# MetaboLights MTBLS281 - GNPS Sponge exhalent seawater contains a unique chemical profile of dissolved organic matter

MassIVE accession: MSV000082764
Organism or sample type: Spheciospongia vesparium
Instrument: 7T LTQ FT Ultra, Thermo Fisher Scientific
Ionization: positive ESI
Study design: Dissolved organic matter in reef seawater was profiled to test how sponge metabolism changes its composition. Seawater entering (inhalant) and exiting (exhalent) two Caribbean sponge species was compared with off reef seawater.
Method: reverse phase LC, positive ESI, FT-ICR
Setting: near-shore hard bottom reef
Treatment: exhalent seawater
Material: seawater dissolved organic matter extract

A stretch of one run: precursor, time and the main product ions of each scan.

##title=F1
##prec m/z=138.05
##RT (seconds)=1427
80.9473 ... 8
95.8778 ... 100
97.0024 ... 31
109.9513 ... 47
111.1487 ... 8
121.1480 ... 9
123.0200 ... 6

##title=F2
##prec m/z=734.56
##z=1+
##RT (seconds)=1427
292.0274 ... 15
298.1574 ... 16
331.9938 ... 25
333.1656 ... 28
415.3408 ... 16
454.3385 ... 22
518.1669 ... 22
540.9511 ... 20
549.2344 ... 29
553.7860 ... 18
600.2116 ... 70
671.5305 ... 16
677.2256 ... 25
680.0836 ... 33
691.4768 ... 28
692.3689 ... 24
698.4019 ... 95
716.3903 ... 100

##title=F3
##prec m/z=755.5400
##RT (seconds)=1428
365.1622 ... 13
435.2052 ... 19
474.1680 ... 8
541.5445 ... 18
595.3269 ... 9
597.1957 ... 12
607.2955 ... 8
628.2789 ... 9
657.2347 ... 28
668.1163 ... 12
693.1202 ... 12
695.2019 ... 27
696.4609 ... 100
710.5122 ... 16
711.2897 ... 9
719.5511 ... 26
736.7784 ... 8
737.3445 ... 26

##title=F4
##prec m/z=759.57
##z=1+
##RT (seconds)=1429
231.0731 ... 83
254.2819 ... 14
377.4260 ... 34
443.4037 ... 20
459.4513 ... 14
479.4166 ... 16
500.5609 ... 42
544.7029 ... 17
595.6356 ... 13
613.3928 ... 49
667.6686 ... 56
674.3229 ... 45
695.6201 ... 31
703.4855 ... 72
724.0469 ... 46
725.4537 ... 16
741.0674 ... 88
742.4522 ... 100

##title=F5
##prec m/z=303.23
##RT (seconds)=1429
165.0289 ... 5
173.0301 ... 3
180.9712 ... 4
191.1191 ... 3
202.9375 ... 3
229.1147 ... 5
233.1423 ... 5
241.0828 ... 5
243.1125 ... 4
247.2653 ... 4
257.1942 ... 4
260.2385 ... 3
261.1831 ... 4
267.2857 ... 7
275.1438 ... 6
285.1826 ... 100
286.0592 ... 7

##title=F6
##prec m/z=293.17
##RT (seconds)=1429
149.1052 ... 12
153.1570 ... 7
163.0022 ... 7
188.1835 ... 6
219.0923 ... 42
220.2007 ... 30
233.2418 ... 7
235.1842 ... 11
237.0928 ... 72
247.1720 ... 22
248.1238 ... 7
251.1261 ... 16
252.2510 ... 14
257.2076 ... 14
261.2286 ... 14
264.9852 ... 20
275.1085 ... 100
276.2358 ... 9

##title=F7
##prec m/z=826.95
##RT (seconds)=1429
342.0480 ... 52
421.3128 ... 49
497.0373 ... 31
503.4455 ... 27
588.4455 ... 27
652.8222 ... 42
664.9890 ... 25
682.0925 ... 25
698.2908 ... 29
699.2501 ... 23
709.3937 ... 47
715.4451 ... 22
757.1152 ... 46
766.6547 ... 29
767.3669 ... 27
781.4178 ... 100
783.5883 ... 57
809.3043 ... 34

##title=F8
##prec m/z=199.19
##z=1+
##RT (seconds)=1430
82.9638 ... 13
96.1157 ... 9
96.9807 ... 14
97.8750 ... 8
110.0059 ... 7
121.0775 ... 7
123.1246 ... 6
129.1119 ... 8
135.0157 ... 8
138.9277 ... 20
145.1572 ... 6
153.1585 ... 26
156.9409 ... 13
167.1077 ... 14
171.1778 ... 23
181.0679 ... 100
182.0670 ... 15
184.1178 ... 14

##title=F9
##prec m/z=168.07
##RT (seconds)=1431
83.9049 ... 4
107.9709 ... 11
109.0633 ... 15
123.0000 ... 4
124.0234 ... 26
124.9622 ... 13
125.9844 ... 100
126.8625 ... 13
138.0020 ... 44
139.9500 ... 29
147.1376 ... 5
150.0216 ... 50
150.9094 ... 22

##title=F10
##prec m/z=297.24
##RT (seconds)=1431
225.0817 ... 5
227.1504 ... 5
235.1490 ... 3
237.2756 ... 5
241.1251 ... 6
251.0445 ... 12
254.0535 ... 4
255.2685 ... 7
261.0963 ... 18
262.2925 ... 5
265.1789 ... 7
267.8330 ... 4
269.2795 ... 9
270.3399 ... 4
279.1135 ... 100
280.1702 ... 15

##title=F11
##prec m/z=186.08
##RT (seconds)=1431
60.0886 ... 4
114.0428 ... 4
125.9508 ... 28
126.9860 ... 11
130.0026 ... 5
138.1293 ... 7
142.0157 ... 4
144.0836 ... 34
145.1750 ... 3
158.2059 ... 5
168.0204 ... 100

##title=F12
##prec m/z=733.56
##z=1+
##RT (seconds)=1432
367.4491 ... 20
369.3519 ... 21
427.3340 ... 21
496.4906 ... 24
566.8378 ... 21
592.7685 ... 25
605.3317 ... 15
671.4963 ... 23
673.2249 ... 32
675.5698 ... 22
679.1993 ... 18
687.7059 ... 14
696.7201 ... 23
697.5522 ... 27
702.0270 ... 15
714.9814 ... 100
715.5159 ... 61
716.2144 ... 55

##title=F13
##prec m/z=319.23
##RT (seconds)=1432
201.2180 ... 4
237.1826 ... 5
245.0869 ... 3
255.3006 ... 8
257.1363 ... 4
259.2156 ... 14
263.1286 ... 13
273.1404 ... 10
275.0240 ... 3
277.2862 ... 9
283.1276 ... 8
287.1701 ... 6
289.1282 ... 4
291.2982 ... 8
301.0940 ... 100
302.1612 ... 4

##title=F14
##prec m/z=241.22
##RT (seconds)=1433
135.1429 ... 8
151.9293 ... 7
153.0862 ... 9
167.1010 ... 7
169.1095 ... 6
181.0504 ... 11
183.0664 ... 18
191.1231 ... 22
195.1448 ... 21
196.0302 ... 13
197.1220 ... 14
199.1671 ... 13
205.1219 ... 7
209.2286 ... 100
213.0387 ... 24
223.0397 ... 94
223.9238 ... 10
226.1893 ... 9

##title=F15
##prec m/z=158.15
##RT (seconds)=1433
57.0483 ... 4
70.0901 ... 5
73.0114 ... 7
98.1250 ... 12
98.9170 ... 6
101.9583 ... 100
110.0344 ... 3
112.1472 ... 9
116.0864 ... 14
125.9794 ... 5
136.9908 ... 7
140.0260 ... 31
142.8539 ... 4

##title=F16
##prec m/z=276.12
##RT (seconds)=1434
134.9254 ... 8
173.1996 ... 7
202.1631 ... 5
203.0318 ... 5
206.1664 ... 9
217.2548 ... 22
230.1690 ... 9
232.2339 ... 7
233.2684 ... 9
234.0391 ... 14
240.2654 ... 6
244.0750 ... 6
248.1462 ... 26
255.2389 ... 5
257.2805 ... 10
258.1607 ... 100
259.0007 ... 10
267.2178 ... 5

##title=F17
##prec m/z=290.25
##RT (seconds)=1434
88.0588 ... 4
92.9993 ... 5
95.0109 ... 18
107.1293 ... 4
121.0589 ... 39
134.9890 ... 45
159.0381 ... 5
175.0254 ... 27
177.1266 ... 100
203.2402 ... 4
212.0065 ... 4
244.2365 ... 4
245.1327 ... 4
246.1240 ... 4
248.9140 ... 5
262.0705 ... 5
272.0314 ... 27
273.1007 ... 8

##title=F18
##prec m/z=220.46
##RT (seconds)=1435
135.0773 ... 9
136.0222 ... 9
150.1736 ... 8
161.1281 ... 18
162.1206 ... 19
165.1056 ... 8
175.0110 ... 13
176.0211 ... 17
177.2288 ... 18
177.9142 ... 38
179.1584 ... 19
191.9973 ... 24
193.2085 ... 16
202.0341 ... 100
203.0835 ... 91
204.0623 ... 38
205.2234 ... 8
206.1428 ... 13

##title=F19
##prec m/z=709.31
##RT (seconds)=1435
255.0598 ... 18
348.9198 ... 18
379.4172 ... 30
396.2071 ... 11
421.0320 ... 10
517.1772 ... 15
565.1668 ... 19
587.4782 ... 24
605.7505 ... 20
628.1204 ... 19
651.1978 ... 17
652.0417 ... 14
659.2766 ... 10
662.8989 ... 31
665.3802 ... 36
673.1667 ... 100
690.9629 ... 44
691.8354 ... 12

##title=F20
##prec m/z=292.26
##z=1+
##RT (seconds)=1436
219.1291 ... 100
233.2836 ... 7
245.9487 ... 5
248.1996 ... 5
250.1313 ... 9
274.1920 ... 15
275.1401 ... 10

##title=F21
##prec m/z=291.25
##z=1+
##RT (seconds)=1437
95.0175 ... 31
121.0417 ... 11
122.1614 ... 13
135.1606 ... 44
136.1112 ... 16
175.0325 ... 19
175.9831 ... 14
177.0417 ... 77
178.1063 ... 60
232.0314 ... 20
233.1247 ... 13
245.2677 ... 13
249.1375 ... 26
255.1315 ... 13
259.3078 ... 24
263.0143 ... 14
264.3181 ... 15
273.1403 ... 100

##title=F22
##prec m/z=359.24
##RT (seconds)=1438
179.1153 ... 7
203.0220 ... 8
247.2969 ... 6
249.1981 ... 5
260.8947 ... 5
280.9429 ... 7
286.9074 ... 6
298.0970 ... 7
313.0462 ... 19
315.1527 ... 18
317.2216 ... 7
321.1919 ... 5
323.1254 ... 9
327.3007 ... 5
330.8254 ... 16
332.1558 ... 10
341.1190 ... 100
342.2232 ... 15

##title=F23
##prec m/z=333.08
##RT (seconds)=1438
149.0524 ... 10
194.1955 ... 6
261.0055 ... 8
269.2221 ... 16
270.0290 ... 6
271.0447 ... 12
273.0790 ... 7
276.2619 ... 8
286.3359 ... 8
287.1028 ... 29
288.0098 ... 8
290.2265 ... 6
296.1926 ... 10
301.0959 ... 31
304.2066 ... 6
305.2730 ... 8
313.9732 ... 16
315.0497 ... 100

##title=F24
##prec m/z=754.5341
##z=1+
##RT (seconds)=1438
346.2155 ... 6
385.0332 ... 6
423.4710 ... 3
452.1472 ... 4
453.2215 ... 4
456.0627 ... 3
483.1855 ... 4
505.0318 ... 5
527.4456 ... 3
549.7325 ... 7
571.5818 ... 13
641.0121 ... 4
666.9622 ... 6
692.0311 ... 3
695.4308 ... 100
727.2134 ... 5
736.0911 ... 18
736.9896 ... 8

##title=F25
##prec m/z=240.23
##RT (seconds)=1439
111.0418 ... 40
130.0457 ... 100
158.9207 ... 4
180.0970 ... 4
193.8763 ... 5
196.1012 ... 4
198.1566 ... 7
210.0678 ... 4
212.1495 ... 5
222.1553 ... 44
223.1526 ... 4

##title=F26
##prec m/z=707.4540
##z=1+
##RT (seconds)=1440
318.2397 ... 7
332.1682 ... 5
408.3498 ... 7
419.1431 ... 5
431.2807 ... 5
463.2661 ... 12
507.3460 ... 100
627.0374 ... 11
633.7798 ... 6
639.6331 ... 18
661.3566 ... 13
689.1926 ... 19

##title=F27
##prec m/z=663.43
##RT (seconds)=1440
220.9228 ... 5
302.9713 ... 4
419.3369 ... 6
463.2631 ... 100
464.1510 ... 24
464.6921 ... 10
499.2041 ... 8
531.4080 ... 5
535.2374 ... 8
552.9130 ... 6
575.3797 ... 13
580.9139 ... 4
603.2433 ... 4
619.4092 ... 12
625.5966 ... 5
627.4965 ... 5
644.7051 ... 7
645.3834 ... 12

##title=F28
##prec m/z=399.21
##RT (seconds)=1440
277.2206 ... 9
286.9297 ... 3
291.3188 ... 12
309.1520 ... 19
345.0939 ... 32
349.0622 ... 18
353.1031 ... 3
363.0244 ... 4
366.7341 ... 3
381.0381 ... 100
382.1340 ... 4

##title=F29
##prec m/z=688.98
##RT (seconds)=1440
303.9997 ... 21
395.2302 ... 41
416.2013 ... 16
438.4104 ... 20
455.3119 ... 17
471.3019 ... 22
495.3100 ... 19
509.1537 ... 22
545.9837 ... 23
561.2351 ... 42
562.1947 ... 33
573.1700 ... 15
576.9351 ... 16
609.4927 ... 47
644.0156 ... 40
652.9745 ... 81
669.9829 ... 100
671.1893 ... 87

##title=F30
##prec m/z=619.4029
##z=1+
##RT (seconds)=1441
313.1826 ... 7
413.9400 ... 18
419.2509 ... 100
420.1975 ... 19
423.4055 ... 10
444.9604 ... 11
485.1399 ... 6
491.3581 ... 11
534.3008 ... 7
546.9100 ... 6
559.5588 ... 8
561.0688 ... 14
572.8469 ... 6
574.0941 ... 6
575.4641 ... 20
583.2863 ... 16
601.0917 ... 41
601.8995 ... 42

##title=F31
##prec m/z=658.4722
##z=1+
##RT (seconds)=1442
220.9422 ... 4
227.1047 ... 100
270.9529 ... 6
430.7229 ... 6
457.3349 ... 4
504.8806 ... 4
559.1374 ... 3
560.3059 ... 4
570.9724 ... 4
577.7045 ... 12
585.1501 ... 3
596.3126 ... 4
597.2292 ... 4
599.4778 ... 4
622.0637 ... 4
640.0105 ... 11
641.2808 ... 99
645.0887 ... 4

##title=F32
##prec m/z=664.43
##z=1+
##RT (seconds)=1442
360.3295 ... 2
420.3253 ... 2
451.2411 ... 2
463.2495 ... 35
464.2527 ... 14
491.2254 ... 2
514.3929 ... 2
537.1720 ... 2
575.5950 ... 2
584.1143 ... 2
601.2341 ... 3
603.0276 ... 3
607.5347 ... 2
621.4890 ... 2
645.9522 ... 5
646.5245 ... 4
647.2197 ... 3
664.4279 ... 100

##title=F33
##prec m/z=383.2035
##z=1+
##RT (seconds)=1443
206.9670 ... 4
267.0671 ... 25
281.1173 ... 11
327.0988 ... 100
365.0620 ... 6

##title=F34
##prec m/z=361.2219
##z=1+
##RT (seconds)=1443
184.9650 ... 13
258.9975 ... 100
343.0573 ... 8

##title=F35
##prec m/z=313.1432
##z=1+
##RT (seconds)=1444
90.9918 ... 13
149.0558 ... 40
187.0209 ... 3
204.8727 ... 100
217.2644 ... 4
235.1709 ... 3
253.1481 ... 6
267.0805 ... 4
271.1414 ... 3
271.8171 ... 3
281.1624 ... 6
285.1510 ... 5
294.9909 ... 28
296.2390 ... 5
298.2504 ... 5

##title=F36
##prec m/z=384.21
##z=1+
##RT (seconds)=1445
267.1240 ... 10
268.0561 ... 19
281.2157 ... 6
282.1207 ... 15
327.1694 ... 21
328.1571 ... 100
366.1556 ... 13

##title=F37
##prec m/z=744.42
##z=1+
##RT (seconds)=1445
281.1294 ... 4
383.1328 ... 89
384.2098 ... 100
506.3325 ... 3
617.4396 ... 3
691.2089 ... 3
726.1282 ... 5

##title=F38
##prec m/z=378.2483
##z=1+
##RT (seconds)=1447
280.2058 ... 11
334.0612 ... 4
350.1961 ... 5
359.1608 ... 4
360.1666 ... 12
361.0292 ... 100

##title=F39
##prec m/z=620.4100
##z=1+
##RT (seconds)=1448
258.3196 ... 7
367.2383 ... 8
394.3222 ... 10
419.1418 ... 100
420.1941 ... 64
421.4083 ... 14
457.2096 ... 7
504.1468 ... 9
544.0529 ... 10
545.1473 ... 13
551.2759 ... 7
563.3848 ... 14
574.4614 ... 18
577.1548 ... 8
589.1179 ... 9
591.7248 ... 13
602.0306 ... 22
602.9694 ... 21

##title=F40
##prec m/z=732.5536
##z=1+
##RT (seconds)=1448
347.3612 ... 8
356.1515 ... 18
430.2123 ... 14
476.2803 ... 59
478.7346 ... 28
496.5733 ... 42
497.3799 ... 29
605.6125 ... 9
648.6121 ... 14
655.4624 ... 33
668.8210 ... 33
674.0999 ... 26
678.8960 ... 20
687.2240 ... 24
694.5848 ... 22
695.9918 ... 24
714.0905 ... 100
714.9960 ... 15

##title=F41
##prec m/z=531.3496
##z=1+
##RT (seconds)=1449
331.1328 ... 100
332.3455 ... 9
469.4685 ... 5
513.1716 ... 18
514.2681 ... 7

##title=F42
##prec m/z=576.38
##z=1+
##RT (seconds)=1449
375.2102 ... 10
376.2162 ... 2
558.1436 ... 3
576.3792 ... 100

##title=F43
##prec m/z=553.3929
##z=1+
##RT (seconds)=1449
227.0839 ... 100
255.1373 ... 4
349.1152 ... 4
358.8091 ... 7
408.0482 ... 5
426.4232 ... 3
427.1324 ... 4
464.5150 ... 3
491.3745 ... 7
499.5484 ... 9
507.1804 ... 7
508.9472 ... 4
517.0617 ... 11
535.0105 ... 21

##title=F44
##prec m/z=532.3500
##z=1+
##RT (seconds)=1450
280.8280 ... 1
305.2562 ... 1
306.2078 ... 1
331.1566 ... 21
332.1155 ... 10
333.0782 ... 2
405.3580 ... 1
471.1982 ... 1
472.2404 ... 1
474.1436 ... 1
486.1793 ... 1
491.4085 ... 1
496.3965 ... 1
504.5509 ... 1
505.3201 ... 1
514.1725 ... 3
515.2154 ... 1
532.3474 ... 100

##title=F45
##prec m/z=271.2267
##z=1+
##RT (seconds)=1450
125.0652 ... 4
143.0626 ... 5
151.0666 ... 4
157.1433 ... 4
183.0983 ... 5
185.0490 ... 3
193.1587 ... 3
211.0321 ... 7
213.1295 ... 3
217.2026 ... 14
225.0736 ... 5
229.1074 ... 7
235.1470 ... 100
243.0546 ... 8
253.0987 ... 93
254.0712 ... 5

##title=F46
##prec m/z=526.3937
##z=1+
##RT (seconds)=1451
227.2204 ... 68
359.2278 ... 5
399.0240 ... 3
483.2438 ... 5
508.2408 ... 14
509.1640 ... 100

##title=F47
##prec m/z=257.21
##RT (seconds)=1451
213.1027 ... 4
215.0223 ... 4
225.1039 ... 100
229.1189 ... 5
239.2002 ... 12
240.2343 ... 6
243.0259 ... 10

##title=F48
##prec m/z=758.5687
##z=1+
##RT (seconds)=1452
331.4105 ... 18
332.1617 ... 19
335.0868 ... 15
424.2216 ... 27
479.2903 ... 15
483.5458 ... 13
550.0793 ... 25
569.3708 ... 23
622.3920 ... 19
630.4768 ... 21
631.9886 ... 39
686.4820 ... 18
693.7051 ... 17
713.8716 ... 13
715.4836 ... 32
722.0759 ... 19
739.8634 ... 24
740.8948 ... 100

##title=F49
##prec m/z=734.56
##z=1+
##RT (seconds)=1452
286.2448 ... 22
419.1509 ... 34
455.0726 ... 24
478.8029 ... 42
499.3791 ... 45
592.9886 ... 34
597.3206 ... 27
606.5869 ... 23
614.2355 ... 56
649.7241 ... 48
660.3299 ... 34
670.8205 ... 40
672.4807 ... 27
690.8843 ... 100
706.1164 ... 31
716.0499 ... 53
717.1805 ... 29
734.5695 ... 89

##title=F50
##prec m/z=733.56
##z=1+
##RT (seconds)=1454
437.4002 ... 19
494.2342 ... 14
519.3279 ... 16
553.1476 ... 18
565.0130 ... 13
617.5160 ... 32
627.0859 ... 36
634.8781 ... 11
635.4266 ... 23
652.6194 ... 37
660.7042 ... 12
667.3367 ... 16
671.2440 ... 60
679.0744 ... 12
688.9476 ... 16
690.6548 ... 16
697.5032 ... 12
714.9122 ... 100

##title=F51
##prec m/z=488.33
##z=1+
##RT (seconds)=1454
237.1432 ... 17
287.2081 ... 70
288.1331 ... 38
389.2251 ... 26
401.9429 ... 33
409.1259 ... 21
413.1018 ... 19
420.1695 ... 17
424.2174 ... 24
424.9143 ... 41
428.2511 ... 28
432.0587 ... 16
443.3541 ... 25
452.1188 ... 40
453.4090 ... 17
457.3128 ... 19
470.1846 ... 100
470.9812 ... 76

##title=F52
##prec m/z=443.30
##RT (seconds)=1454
225.8952 ... 15
243.1740 ... 24
261.1920 ... 18
297.3132 ... 28
313.1133 ... 14
343.1311 ... 29
343.9570 ... 24
345.1774 ... 16
371.3129 ... 16
375.1280 ... 21
379.1389 ... 21
381.1351 ... 13
383.3455 ... 25
399.1738 ... 23
424.3738 ... 18
425.1353 ... 100
426.4315 ... 21
427.6730 ... 14

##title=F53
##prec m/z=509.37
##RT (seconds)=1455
227.0087 ... 36
239.1790 ... 9
241.9352 ... 12
244.2522 ... 11
264.3318 ... 12
315.2186 ... 13
359.1049 ... 15
401.1378 ... 17
425.0646 ... 15
437.3997 ... 14
456.1895 ... 9
464.0324 ... 10
465.1675 ... 24
466.1754 ... 12
473.3496 ... 10
490.9655 ... 100
491.6675 ... 15
492.3662 ... 24

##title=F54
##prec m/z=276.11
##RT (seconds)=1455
163.1389 ... 17
186.1112 ... 13
187.9904 ... 29
204.2071 ... 17
205.8579 ... 17
212.1512 ... 15
216.1910 ... 50
217.1621 ... 13
218.1402 ... 34
220.2118 ... 36
230.1778 ... 30
234.1174 ... 24
248.0428 ... 31
249.1992 ... 12
257.2077 ... 25
258.0839 ... 100
259.0027 ... 39
261.3107 ... 11

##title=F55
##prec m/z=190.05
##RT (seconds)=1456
116.1041 ... 3
126.9484 ... 5
133.1452 ... 8
133.9595 ... 9
144.1157 ... 4
147.0921 ... 5
148.1311 ... 5
148.9318 ... 100
161.1060 ... 7
162.1259 ... 6
172.1362 ... 15
173.1080 ... 8
175.1385 ... 5

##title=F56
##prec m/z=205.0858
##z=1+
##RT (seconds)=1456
127.0851 ... 6
135.0438 ... 6
145.9682 ... 4
148.9869 ... 100
159.0587 ... 4
163.0252 ... 14
168.9255 ... 4
177.0654 ... 12
187.0111 ... 35
188.1877 ... 5
190.2221 ... 4

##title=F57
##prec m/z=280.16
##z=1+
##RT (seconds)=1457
148.9176 ... 16
149.9009 ... 12
204.9089 ... 32
205.8697 ... 100
234.1591 ... 3
238.0900 ... 3
262.0968 ... 12

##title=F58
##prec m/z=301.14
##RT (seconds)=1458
148.9839 ... 9
161.1221 ... 11
202.1186 ... 9
217.1804 ... 10
241.2080 ... 18
242.2599 ... 10
243.1446 ... 10
245.0987 ... 26
255.2394 ... 22
257.1495 ... 14
258.0666 ... 10
259.0457 ... 11
265.1779 ... 12
269.0777 ... 14
273.1997 ... 25
282.1386 ... 10
283.0971 ... 100
286.0987 ... 10

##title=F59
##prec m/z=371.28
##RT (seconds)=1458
122.1216 ... 10
203.1178 ... 7
226.0859 ... 7
255.1908 ... 7
274.0433 ... 7
284.2950 ... 13
289.1804 ... 8
301.1127 ... 7
309.1730 ... 8
312.0803 ... 15
315.0330 ... 7
325.2259 ... 11
327.2896 ... 9
328.0832 ... 8
340.0004 ... 14
343.1522 ... 7
344.3806 ... 7
353.0605 ... 100

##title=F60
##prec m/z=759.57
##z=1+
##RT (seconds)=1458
253.2556 ... 43
383.1161 ... 29
398.8092 ... 42
445.3293 ... 42
465.2447 ... 33
503.1225 ... 26
623.3325 ... 49
637.1689 ... 32
659.7415 ... 54
660.9941 ... 29
677.3191 ... 41
685.7778 ... 43
695.2427 ... 26
700.9312 ... 37
715.1369 ... 100
723.4006 ... 68
740.4588 ... 24
741.5002 ... 63

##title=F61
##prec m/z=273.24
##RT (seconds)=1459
150.1569 ... 5
158.9620 ... 6
163.0799 ... 3
171.0555 ... 4
176.1178 ... 3
181.0478 ... 4
185.2021 ... 7
189.2384 ... 8
204.0508 ... 4
213.1231 ... 6
215.8455 ... 7
227.0725 ... 7
228.1090 ... 9
229.2603 ... 5
231.1638 ... 6
237.2388 ... 5
255.1400 ... 100
256.1813 ... 19

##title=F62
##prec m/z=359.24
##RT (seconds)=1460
228.9934 ... 8
245.8118 ... 8
250.2247 ... 7
274.2387 ... 9
287.2373 ... 8
297.1274 ... 12
299.0835 ... 15
301.1408 ... 20
303.0439 ... 8
309.2358 ... 12
313.2740 ... 17
314.0879 ... 12
315.2970 ... 14
316.2558 ... 9
323.1805 ... 23
332.2276 ... 8
341.1545 ... 100
342.1150 ... 33

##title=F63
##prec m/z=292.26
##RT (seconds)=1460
208.1355 ... 6
219.1299 ... 100
233.0945 ... 6
246.1656 ... 16
250.3111 ... 4
251.3079 ... 3
264.2522 ... 9
265.1218 ... 5
274.2398 ... 25
275.2217 ... 5
283.2644 ... 3

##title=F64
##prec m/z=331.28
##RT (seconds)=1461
221.1271 ... 3
258.0419 ... 5
261.1556 ... 3
266.9743 ... 3
273.2337 ... 3
295.2718 ... 11
313.0691 ... 100
314.2961 ... 9

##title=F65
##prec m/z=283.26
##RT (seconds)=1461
131.1118 ... 4
149.0605 ... 4
171.0734 ... 4
185.0251 ... 4
198.9159 ... 4
201.1666 ... 3
216.2117 ... 3
224.0945 ... 3
227.1367 ... 5
237.1420 ... 7
238.1057 ... 4
241.1205 ... 5
247.1996 ... 23
253.1426 ... 4
255.2240 ... 14
256.1642 ... 4
265.1360 ... 100
266.2219 ... 6

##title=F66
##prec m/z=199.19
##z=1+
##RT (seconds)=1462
71.9381 ... 11
80.8713 ... 14
82.9802 ... 23
84.0990 ... 7
97.0616 ... 21
107.9757 ... 7
113.9562 ... 8
125.0670 ... 17
129.0961 ... 12
136.1456 ... 8
139.0030 ... 9
139.9172 ... 7
142.9699 ... 6
153.1138 ... 16
157.0037 ... 26
163.1137 ... 7
181.0931 ... 100
182.0944 ... 9

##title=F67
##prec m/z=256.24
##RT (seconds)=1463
122.1205 ... 4
136.0894 ... 6
158.1808 ... 3
176.9225 ... 3
191.1433 ... 11
192.1199 ... 71
196.1078 ... 7
197.0829 ... 5
200.1081 ... 6
209.2419 ... 13
210.1588 ... 100
212.2550 ... 4
214.1591 ... 13
228.2456 ... 6
229.0875 ... 3
238.0871 ... 40
239.0541 ... 8
241.1060 ... 4

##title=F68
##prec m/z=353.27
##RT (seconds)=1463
215.1495 ... 6
281.2680 ... 10
285.3047 ... 8
291.0823 ... 6
293.0505 ... 15
295.3259 ... 10
296.1592 ... 9
298.8119 ... 9
307.3266 ... 21
307.9852 ... 7
309.0381 ... 11
310.3428 ... 9
312.9316 ... 7
317.2522 ... 7
321.2286 ... 8
334.2664 ... 7
335.0580 ... 100
336.2943 ... 30

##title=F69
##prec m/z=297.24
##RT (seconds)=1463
183.0096 ... 7
188.8531 ... 4
237.2105 ... 3
238.2191 ... 6
239.2589 ... 4
241.1906 ... 5
241.8967 ... 3
251.1566 ... 9
261.1180 ... 7
269.1604 ... 10
279.1656 ... 100
280.0439 ... 8

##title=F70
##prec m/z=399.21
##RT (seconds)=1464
161.1997 ... 4
196.8894 ... 3
252.1062 ... 5
291.2206 ... 8
309.2544 ... 6
313.2517 ... 4
317.9973 ... 5
339.1896 ... 5
341.1492 ... 8
345.0923 ... 26
349.0211 ... 21
353.1512 ... 14
355.1642 ... 7
356.2906 ... 5
363.1116 ... 16
366.9368 ... 8
380.4016 ... 11
381.1163 ... 100

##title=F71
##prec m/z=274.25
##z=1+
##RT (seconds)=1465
160.1360 ... 8
175.0886 ... 10
188.1593 ... 8
196.2514 ... 8
201.1713 ... 11
202.8531 ... 7
215.0377 ... 11
216.1887 ... 10
217.0673 ... 9
218.2474 ... 7
228.1504 ... 18
229.1084 ... 13
230.1744 ... 15
231.0599 ... 24
232.1914 ... 26
246.2165 ... 22
256.1388 ... 100
257.1910 ... 23

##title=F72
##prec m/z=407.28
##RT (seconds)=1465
165.2141 ... 7
200.9352 ... 6
205.1937 ... 6
219.2006 ... 13
221.0483 ... 54
237.0952 ... 8
247.1445 ... 7
265.1783 ... 100
303.3314 ... 6
335.3903 ... 7
338.0008 ... 6
347.2392 ... 17
349.1142 ... 20
361.1423 ... 30
363.1378 ... 8
371.2442 ... 8
389.1144 ... 58
390.2507 ... 17

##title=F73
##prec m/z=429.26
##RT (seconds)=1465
161.1203 ... 10
285.1488 ... 11
301.1487 ... 12
311.1749 ... 13
326.9711 ... 18
337.1931 ... 10
349.0896 ... 15
351.1852 ... 17
371.2740 ... 10
373.2734 ... 11
383.3291 ... 12
384.8788 ... 11
387.3497 ... 22
393.2009 ... 43
396.9719 ... 23
411.0888 ... 100
412.2895 ... 33
419.7197 ... 13

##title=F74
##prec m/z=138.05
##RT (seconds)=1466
57.9447 ... 3
68.9393 ... 25
95.9526 ... 100
97.1107 ... 70
109.8530 ... 55
111.0050 ... 11
120.1528 ... 11
121.8802 ... 6
123.0412 ... 7
